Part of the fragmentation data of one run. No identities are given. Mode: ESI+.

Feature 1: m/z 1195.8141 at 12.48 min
**Faint** 83.050; 91.931; 100.019; 149.060; 184.074; 203.144; 220.178; 259.170; 662.200; 729.282; 731.414; 785.353; 841.419; 842.421; 897.468; 1054.573
**Moderate** 107.050; 163.112; 179.107; 263.165; 563.229; 564.232; 619.289; 675.351; 676.356; 732.416; 1195.809
**Intense** 219.175

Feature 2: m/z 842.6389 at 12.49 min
**Faint** 60.082; 125.000; 185.077; 785.589
**Moderate** 86.097; 784.587
**Intense** 184.074

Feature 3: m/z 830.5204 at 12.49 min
**Faint** 60.082; 185.078; 830.525
**Moderate** 86.097; 125.000
**Intense** 184.074

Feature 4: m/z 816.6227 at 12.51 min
**Faint** 125.000; 185.078; 759.574
**Moderate** 86.097; 758.571
**Intense** 184.074

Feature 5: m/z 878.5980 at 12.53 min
**Faint** 185.078; 878.600
**Moderate** 86.097; 125.000
**Intense** 184.074

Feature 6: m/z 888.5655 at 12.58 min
**Faint** 125.000; 185.077; 831.529
**Moderate** 86.097; 830.524
**Intense** 184.074

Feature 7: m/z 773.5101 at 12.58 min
**Faint** 60.082; 81.071; 95.086; 185.077; 198.090
**Moderate** 86.097; 125.000
**Intense** 184.074

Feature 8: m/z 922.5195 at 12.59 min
**Faint** 185.077
**Moderate** 86.097; 125.000; 922.527
**Intense** 184.074

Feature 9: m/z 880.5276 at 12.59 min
**Faint** 185.078
**Moderate** 86.097; 125.000
**Intense** 184.074

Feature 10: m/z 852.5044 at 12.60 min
**Faint** 60.082; 185.077; 597.487
**Moderate** 86.097; 125.000; 146.982
**Intense** 184.074

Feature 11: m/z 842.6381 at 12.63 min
**Faint** 125.000; 185.077; 785.593
**Moderate** 86.097; 784.587
**Intense** 184.074

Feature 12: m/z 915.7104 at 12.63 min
**Faint** 185.077; 785.593
**Moderate** 86.097; 125.000; 784.588
**Intense** 184.074

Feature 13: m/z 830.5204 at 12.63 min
**Faint** 60.082
**Moderate** 86.097; 125.000; 830.525
**Intense** 184.074

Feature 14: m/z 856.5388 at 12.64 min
**Faint** 60.082; 185.077; 856.535
**Moderate** 86.097; 125.000
**Intense** 184.074

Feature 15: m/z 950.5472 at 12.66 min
**Faint** 91.930; 185.077; 950.539
**Moderate** 86.097; 125.000
**Intense** 184.074

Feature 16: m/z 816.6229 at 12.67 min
**Faint** 60.082; 125.000; 185.077; 361.274; 759.574
**Moderate** 86.097; 758.571
**Intense** 184.074

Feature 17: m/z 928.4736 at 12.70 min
**Faint** 185.077
**Moderate** 86.097; 125.000; 928.476
**Intense** 184.074

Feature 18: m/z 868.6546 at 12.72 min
**Faint** 125.000; 185.078; 811.606
**Moderate** 86.097; 810.602
**Intense** 184.074

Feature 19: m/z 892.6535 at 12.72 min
**Faint** 185.077; 835.606
**Moderate** 86.097; 125.000; 834.603
**Intense** 184.074

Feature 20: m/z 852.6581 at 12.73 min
**Faint** 60.082; 125.000; 185.077; 795.611
**Moderate** 86.097; 794.607
**Intense** 184.074

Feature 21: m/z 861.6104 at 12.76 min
**Faint** 60.082; 185.077
**Moderate** 86.097; 125.000
**Intense** 184.074

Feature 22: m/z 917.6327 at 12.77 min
**Faint** 185.077; 859.544; 917.629
**Moderate** 86.097; 125.000
**Intense** 184.074

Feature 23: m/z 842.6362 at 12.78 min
**Faint** 125.000; 185.078; 785.590
**Moderate** 86.097; 784.587
**Intense** 184.074

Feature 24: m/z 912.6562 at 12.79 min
**Faint** 125.000; 185.078; 855.611
**Moderate** 86.097; 854.605
**Intense** 184.074

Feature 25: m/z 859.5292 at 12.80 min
**Faint** 60.082; 185.077; 859.540
**Moderate** 86.097; 125.000
**Intense** 184.074

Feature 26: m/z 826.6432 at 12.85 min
**Faint** 60.082; 125.000; 185.078; 769.592
**Moderate** 86.097; 768.592
**Intense** 184.074

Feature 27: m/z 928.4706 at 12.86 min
**Faint** 185.077
**Moderate** 86.097; 125.000; 928.473
**Intense** 184.074

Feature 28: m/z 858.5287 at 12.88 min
**Faint** 60.082; 146.983; 185.077; 858.536
**Moderate** 86.097; 125.000
**Intense** 184.074

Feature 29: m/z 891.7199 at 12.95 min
**Faint** 91.929; 125.000; 185.077; 761.589; 834.607
**Moderate** 86.097; 760.587
**Intense** 184.074

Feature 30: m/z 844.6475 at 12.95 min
**Faint** 60.082; 125.000; 787.608
**Moderate** 86.097; 786.602
**Intense** 184.074

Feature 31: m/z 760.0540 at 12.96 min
**Faint** 60.082; 125.000
**Moderate** 86.097
**Intense** 184.074

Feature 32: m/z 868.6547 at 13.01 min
**Faint** 125.000; 811.606
**Moderate** 86.097; 810.602
**Intense** 184.074

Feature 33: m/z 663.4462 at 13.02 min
**Faint** 251.048; 328.083; 384.144
**Moderate** 57.071; 440.209; 496.271; 551.331; 552.334; 608.392
**Intense** 327.079; 383.141; 439.205; 495.267; 607.393; 663.455

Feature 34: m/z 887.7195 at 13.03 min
**Faint** 125.000; 185.077; 787.600
**Moderate** 86.097; 786.602
**Intense** 184.074

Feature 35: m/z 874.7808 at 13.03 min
**Faint** 91.933; 125.000; 185.077; 786.600; 787.606
**Moderate** 86.097
**Intense** 184.074

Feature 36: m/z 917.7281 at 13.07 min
**Faint** 125.000; 185.077; 787.608
**Moderate** 86.097; 786.601
**Intense** 184.074

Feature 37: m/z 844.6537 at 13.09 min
**Faint** 125.000; 787.605
**Moderate** 86.097; 786.602
**Intense** 184.074

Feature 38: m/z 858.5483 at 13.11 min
**Faint** 60.082; 146.982; 185.078
**Moderate** 86.097; 125.000
**Intense** 184.074

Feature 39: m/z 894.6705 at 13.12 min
**Faint** 125.000; 185.077; 837.618
**Moderate** 86.097; 836.617
**Intense** 184.074

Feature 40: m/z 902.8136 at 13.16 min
**Faint** 71.074; 91.933; 93.070; 95.086; 125.001; 185.077; 651.534; 652.534; 786.602; 835.604; 885.597
**Moderate** 86.097; 146.982; 834.600
**Intense** 184.074

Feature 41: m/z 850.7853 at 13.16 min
**Faint** 95.086; 139.016; 162.956; 185.077; 186.059; 782.573; 783.575; 791.490
**Moderate** 86.097; 125.000; 146.982; 198.090
**Intense** 184.074

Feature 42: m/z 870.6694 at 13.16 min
**Faint** 125.000; 185.077; 813.620
**Moderate** 86.097; 812.617
**Intense** 184.074

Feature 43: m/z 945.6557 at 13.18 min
**Faint** 185.078; 945.655
**Moderate** 86.097; 125.000
**Intense** 184.074

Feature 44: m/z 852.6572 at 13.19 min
**Faint** 60.082; 125.000; 185.078; 795.607
**Moderate** 86.097; 794.610
**Intense** 184.074

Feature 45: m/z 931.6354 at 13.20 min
**Faint** 104.108; 185.077; 913.633; 931.637
**Moderate** 86.097; 125.000
**Intense** 184.074

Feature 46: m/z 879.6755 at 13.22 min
**Faint** 146.982; 185.077; 820.622; 821.628
**Moderate** 86.097; 125.000
**Intense** 184.074

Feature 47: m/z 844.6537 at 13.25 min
**Faint** 60.082; 125.000; 787.606
**Moderate** 86.097; 786.603
**Intense** 184.074

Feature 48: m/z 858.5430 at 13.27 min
**Faint** 60.082; 146.982; 185.077
**Moderate** 86.097; 125.000
**Intense** 184.074

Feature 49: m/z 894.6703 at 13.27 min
**Faint** 125.000; 185.077; 837.621
**Moderate** 86.097; 836.617
**Intense** 184.074

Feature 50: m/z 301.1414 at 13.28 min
**Faint** 89.061; 102.092
**Moderate** 91.930; 106.066
**Intense** 301.143

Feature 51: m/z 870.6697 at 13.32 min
**Faint** 125.000; 185.078; 813.621
**Moderate** 86.097; 812.618
**Intense** 184.074

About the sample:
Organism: Homo sapiens
Instrument: Q-Exactive
Preparation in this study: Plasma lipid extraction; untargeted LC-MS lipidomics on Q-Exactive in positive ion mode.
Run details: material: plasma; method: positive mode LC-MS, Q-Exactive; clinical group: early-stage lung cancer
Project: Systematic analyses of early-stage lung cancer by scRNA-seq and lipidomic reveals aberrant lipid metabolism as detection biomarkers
